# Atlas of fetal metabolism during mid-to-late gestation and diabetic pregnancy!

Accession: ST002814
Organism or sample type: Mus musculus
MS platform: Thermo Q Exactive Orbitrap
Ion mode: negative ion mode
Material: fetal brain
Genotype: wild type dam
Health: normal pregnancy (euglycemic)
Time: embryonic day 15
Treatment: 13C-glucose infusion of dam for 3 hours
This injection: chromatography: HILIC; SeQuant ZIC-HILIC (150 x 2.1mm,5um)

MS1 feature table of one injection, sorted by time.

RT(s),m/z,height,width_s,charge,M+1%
790,341.0422,1.6e4,34,-,-
800,233.9235,2.5e4,125,-,-
804,118.9502,4.2e4,278,-,-
804,310.9015,2.8e4,178,-,-
807,449.1039,1.7e5,20,1,21
807,224.0480,3.9e4,20,2,22
807,471.0860,3.0e4,20,-,-
807,136.9608,2.5e4,240,-,-
811,183.0276,9.4e4,38,-,-
811,152.9257,1.5e4,233,-,-
811,292.8908,1.5e4,136,-,-
811,234.9206,1.5e4,114,-,-
811,184.9368,1.5e4,49,-,-
814,209.1009,8.2e4,28,-,-
814,158.9427,4.9e4,313,-,-
814,249.0938,2.3e4,24,-,-
814,196.9277,1.8e4,240,-,-
814,293.0838,1.8e4,24,-,-
814,315.0654,1.5e4,24,-,-
817,183.0305,7.1e4,51,-,-
817,136.9482,2.2e4,257,-,-
817,286.0127,1.6e4,178,-,-
828,139.0057,2.2e4,275,-,-
828,320.8951,1.8e4,217,-,-
831,260.8731,1.7e5,28,-,-
831,118.9409,9.9e4,28,-,-
831,182.9557,7.3e4,98,-,-
831,282.8550,5.1e4,28,-,-
831,358.8370,2.7e4,49,-,-
831,378.8424,2.2e4,28,-,-
831,358.8496,2.1e4,28,-,-
831,322.8474,1.7e4,21,-,-
831,471.9607,1.5e4,28,-,-
831,240.8953,1.5e4,21,-,-
831,380.8316,1.4e4,35,-,-
835,220.9354,3.1e4,303,-,-
835,300.8530,1.6e4,25,-,-
838,182.8967,8.1e4,32,-,-
838,182.9338,5.2e4,11,-,-
838,184.9887,2.8e4,57,-,-
838,182.9812,2.0e4,70,-,-
846,298.9129,4.1e4,275,-,-
846,208.9337,2.8e4,203,-,-
846,95.0037,2.3e4,103,-,-
846,94.9691,2.2e4,49,-,-
849,388.8910,1.8e4,221,-,-
853,174.9458,4.8e4,163,-,-
853,411.0888,3.3e4,145,-,-
853,484.8783,2.5e4,49,-,-
853,384.8030,1.7e4,25,-,-
853,297.1523,1.5e4,279,-,-
856,158.9241,1.6e5,28,-,-
856,340.8391,1.3e5,25,-,-
856,362.8214,3.5e4,32,-,-
856,178.9141,3.1e4,25,-,-
856,320.8614,1.5e4,21,-,-
856,380.8192,1.4e4,35,-,-
860,182.8992,7.8e4,18,-,-
863,183.0290,9.0e4,60,-,-
863,192.9184,2.1e4,258,-,-
867,194.9390,2.9e4,269,-,-
870,184.9517,2.4e4,78,-,-
870,141.9651,1.4e4,307,-,-
874,182.9912,8.6e4,57,-,-
874,182.8964,8.3e4,18,-,-
878,123.9451,1.8e4,25,-,-
888,398.8233,8.1e4,25,-,-
888,209.8921,2.4e4,25,-,-
888,198.9078,2.1e4,18,-,-
888,420.8056,1.5e4,18,-,-
891,182.9299,4.5e4,35,-,-
891,182.9980,2.4e4,64,-,-
895,206.0458,7.2e4,320,-,-
895,268.0707,2.6e4,234,-,-
899,142.9618,1.6e4,283,-,-
902,94.9553,1.7e4,35,-,-
906,176.9409,2.9e4,290,-,-
906,184.8920,2.4e4,28,-,-
909,183.0278,7.9e4,39,-,-
909,313.9303,2.2e4,141,-,-
913,184.9863,2.5e4,43,-,-
916,140.9642,1.0e5,300,-,-
916,250.0361,6.3e4,317,-,-
923,325.1835,2.6e4,333,-,-
923,132.9829,1.6e4,248,-,-
927,172.9161,1.4e4,286,-,-
931,182.9378,7.3e4,25,-,-
931,183.0300,7.0e4,18,-,-
934,406.9014,1.8e5,218,-,-
934,182.8985,7.4e4,39,-,-
934,184.9518,2.3e4,63,-,-
934,148.9606,2.0e4,255,-,-
941,182.9909,7.7e4,32,-,-
941,184.9875,2.7e4,46,-,-
941,182.9960,2.6e4,70,-,-
948,235.9528,9.3e4,151,-,-
948,354.9032,1.5e4,133,-,-
952,407.9009,4.0e4,214,-,-
955,182.9352,8.3e4,74,-,-
955,182.9877,7.7e4,17,-,-
955,408.9002,2.2e4,158,-,-
955,95.0038,2.0e4,52,-,-
962,182.8965,8.7e4,45,-,-
962,184.8936,2.7e4,88,-,-
962,372.9140,1.5e4,200,-,-
966,94.9545,2.0e4,60,-,-
966,430.8725,1.6e4,238,-,-
969,182.9304,3.9e4,59,-,-
972,182.9795,1.9e4,80,-,-
972,394.8589,1.5e4,210,-,-
976,392.8626,4.9e4,207,-,-
976,270.8926,1.5e4,168,-,-
980,183.0295,8.3e4,42,-,-
980,182.9379,7.3e4,28,-,-
983,184.9892,2.2e4,69,-,-
983,94.9700,1.6e4,28,-,-
986,256.9154,1.4e4,157,-,-
990,150.9368,1.4e4,248,-,-
993,251.9466,3.0e4,196,-,-
993,372.8755,2.3e4,193,-,-
993,182.9272,1.8e4,38,-,-
993,436.8254,1.5e4,228,-,-
997,182.8986,7.0e4,14,-,-
997,154.9585,5.5e4,221,-,-
997,252.9435,2.3e4,210,-,-
997,94.9551,1.7e4,24,-,-
1000,182.9906,7.6e4,63,-,-
1000,414.8442,4.0e4,221,-,-
1000,416.8319,1.4e4,207,-,-
1004,314.8853,1.2e5,231,-,-
1004,315.8848,2.2e4,203,-,-
1004,137.0262,1.5e4,90,-,-
1007,172.9691,2.3e5,238,-,-
1007,123.9451,2.6e4,94,-,-
1007,280.9043,1.7e4,280,-,-
1007,232.9488,1.6e4,175,-,-
1007,232.9362,1.5e4,221,-,-
1011,152.9823,1.7e4,186,-,-
1011,292.9158,1.5e4,154,-,-
1014,183.0273,8.1e4,59,-,-
1018,158.9747,2.1e4,293,-,-
1018,276.9257,1.5e4,168,-,-
1021,183.0299,8.4e4,21,-,-
1025,122.9662,2.3e5,248,-,-
1025,154.9709,2.6e4,182,-,-
1025,234.9317,1.7e4,259,-,-
1025,158.9075,1.6e4,49,-,-
1025,198.9485,1.5e4,168,-,-
1028,254.9185,1.6e5,224,-,-
1028,160.9086,1.6e4,42,-,-
1032,354.8779,7.2e4,213,-,-
1032,156.9070,4.5e4,56,-,-
1032,254.9304,1.8e4,122,-,-
1035,156.9418,1.3e5,300,-,-
1035,255.9180,1.8e4,217,-,-
1038,184.9515,2.4e4,170,-,-
1038,182.9980,2.2e4,18,-,-
1038,320.8902,1.6e4,49,-,-
1038,498.8263,1.4e4,259,-,-
1046,194.9513,1.2e5,192,-,-
1046,336.8674,3.8e4,238,-,-
1049,206.9365,1.8e4,276,-,-
1052,290.0287,3.5e4,293,-,-
1052,520.8081,2.3e4,66,-,-
1056,182.8995,5.9e4,17,-,-
1056,105.9345,3.5e4,14,-,-
1056,262.9074,3.5e4,63,-,-
1056,123.9450,3.4e4,21,-,-
1056,146.9647,2.9e4,49,-,-
1056,138.9816,1.6e4,199,-,-
1059,294.9109,4.5e4,150,-,-
1059,306.8967,2.8e4,76,-,-
1063,222.9142,9.7e4,280,-,-
1063,180.9570,8.9e4,286,-,-
1063,376.8597,5.2e4,80,-,-
1063,260.9229,2.6e4,52,-,-
1063,276.9008,2.5e4,94,-,-
1063,272.0182,2.3e4,287,-,-
1063,288.8863,2.2e4,66,-,-
1063,94.9545,2.2e4,114,-,-
1063,290.8877,1.6e4,31,-,-
1063,542.7896,1.5e4,38,-,-
1066,246.9292,9.8e4,59,1,16
1066,183.0265,6.7e4,34,-,-
1066,182.9386,4.3e4,27,-,-
1066,342.8721,2.5e4,42,-,-
1066,442.8304,1.5e4,42,-,-
1070,328.8783,5.8e4,45,-,-
1070,224.9149,5.3e4,55,-,-
1070,312.0105,5.3e4,63,-,-
1070,312.9011,5.2e4,45,-,-
1070,234.9441,4.2e4,62,-,-
1070,377.9821,3.8e4,48,-,-
1070,264.9078,3.6e4,41,-,-
1070,300.9160,3.4e4,38,-,-
1070,460.8417,2.8e4,45,-,-
1070,316.8924,2.4e4,45,-,-
1070,288.8947,2.2e4,206,-,-
1070,323.8736,1.9e4,31,-,-
1070,332.8727,1.4e4,31,-,-
